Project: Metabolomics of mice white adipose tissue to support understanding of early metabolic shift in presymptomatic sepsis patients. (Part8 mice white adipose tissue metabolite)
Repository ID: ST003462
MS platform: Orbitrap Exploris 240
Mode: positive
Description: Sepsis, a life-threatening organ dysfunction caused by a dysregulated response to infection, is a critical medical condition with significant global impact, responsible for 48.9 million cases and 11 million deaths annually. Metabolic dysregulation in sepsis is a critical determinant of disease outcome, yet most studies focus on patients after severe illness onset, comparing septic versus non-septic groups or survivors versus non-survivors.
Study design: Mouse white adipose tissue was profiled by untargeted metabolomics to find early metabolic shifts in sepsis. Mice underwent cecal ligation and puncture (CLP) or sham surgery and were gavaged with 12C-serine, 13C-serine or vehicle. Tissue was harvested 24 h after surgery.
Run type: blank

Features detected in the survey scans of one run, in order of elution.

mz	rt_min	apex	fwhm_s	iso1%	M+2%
320.920	14.66	5.8e4	4	-	-
522.753	14.66	5.7e4	7	-	-
184.144	14.66	5.4e4	5	-	-
237.148	14.66	4.9e4	6	-	-
192.008	14.67	8.0e4	24	-	-
445.288	14.67	7.0e4	12	-	-
148.097	14.67	5.5e4	5	-	-
595.372	14.68	6.7e4	16	-	-
489.314	14.68	6.5e4	18	-	-
369.384	14.69	7.2e4	24	-	-
533.341	14.69	6.3e4	5	-	-
142.123	14.69	6.1e4	14	-	-
149.081	14.69	5.5e4	10	-	-
551.345	14.69	5.1e4	5	-	-
467.301	14.70	7.2e4	8	-	-
185.154	14.70	6.7e4	20	-	-
319.284	14.70	6.3e4	14	-	-
241.143	14.70	6.1e4	10	-	-
469.295	14.71	7.3e4	5	-	-
154.123	14.71	6.7e4	13	-	-
384.838	14.71	5.5e4	16	-	-
237.221	14.72	6.6e4	20	-	-
297.242	14.72	5.9e4	19	-	-
128.964	14.72	5.7e4	8	-	-
309.241	14.72	5.5e4	5	-	-
150.112	14.72	5.4e4	12	-	-
270.279	14.73	5.1e4	7	-	-
199.096	14.74	6.2e4	11	-	-
180.102	14.74	6.1e4	10	-	-
434.852	14.74	6.1e4	21	-	-
257.248	14.74	5.1e4	4	-	-
848.515	14.75	1.3e5	8	-	-
380.301	14.75	7.3e4	11	-	-
760.462	14.75	7.1e4	7	-	-
518.812	14.75	6.3e4	10	-	-
615.455	14.75	6.3e4	5	-	-
691.350	14.75	6.1e4	4	-	-
784.585	14.75	6.0e4	14	-	-
143.107	14.76	6.3e4	15	-	-
452.394	14.76	5.0e4	6	-	-
719.704	14.78	1.6e5	4	-	-
496.421	14.79	6.6e4	23	-	-
148.973	14.79	6.0e4	4	-	-
268.227	14.79	5.8e4	16	-	-
455.288	14.80	7.3e4	11	-	-
481.817	14.80	7.0e4	12	-	-
135.102	14.80	6.6e4	22	-	-
85.101	14.80	6.5e4	14	-	-
121.954	14.80	5.5e4	9	-	-
376.819	14.80	5.2e4	8	-	-
787.604	14.81	5.4e4	11	-	-
158.118	14.81	5.3e4	6	-	-
336.326	14.81	5.3e4	7	-	-
144.102	14.81	5.1e4	6	-	-
271.190	14.81	5.0e4	3	-	-
422.803	14.81	4.8e4	5	-	-
412.378	14.82	2.6e5	9	33	-
700.261	14.82	7.7e4	16	-	-
522.753	14.82	7.0e4	5	-	-
491.811	14.82	6.6e4	4	-	-
315.253	14.82	5.4e4	6	-	-
221.154	14.82	5.0e4	6	-	-
175.096	14.82	4.6e4	4	-	-
97.101	14.83	6.7e4	14	-	-
647.559	14.83	5.4e4	11	-	-
87.077	14.84	2.2e5	24	-	-
469.295	14.84	7.6e4	6	-	-
566.570	14.84	5.7e4	12	-	-
744.453	14.84	4.8e4	5	-	-
303.289	14.84	4.8e4	5	-	-
155.047	14.85	5.8e4	15	-	-
265.253	14.86	6.7e4	9	-	-
556.443	14.86	5.2e4	7	-	-
347.125	14.87	6.5e4	31	-	-
452.395	14.87	6.0e4	8	-	-
514.790	14.87	5.4e4	5	-	-
160.982	14.88	6.3e4	11	-	-
175.148	14.88	6.1e4	5	-	-
481.891	14.88	5.8e4	16	-	-
320.920	14.88	5.5e4	9	-	-
125.107	14.88	4.8e4	6	-	-
593.442	14.88	4.6e4	7	-	-
629.195	14.90	1.7e5	7	-	-
454.767	14.90	6.2e4	7	-	-
313.310	14.90	6.1e4	6	-	-
267.158	14.90	5.6e4	4	-	-
89.964	14.91	6.5e4	13	-	-
187.096	14.91	6.2e4	14	-	-
700.427	14.91	5.5e4	8	-	-
628.194	14.92	2.4e5	7	-	-
305.245	14.92	7.5e4	5	-	-
191.143	14.92	5.6e4	5	-	-
88.022	14.92	5.0e4	6	-	-
242.211	14.93	5.9e4	8	-	-
579.361	14.95	7.2e4	5	-	-
522.753	14.95	5.5e4	4	-	-
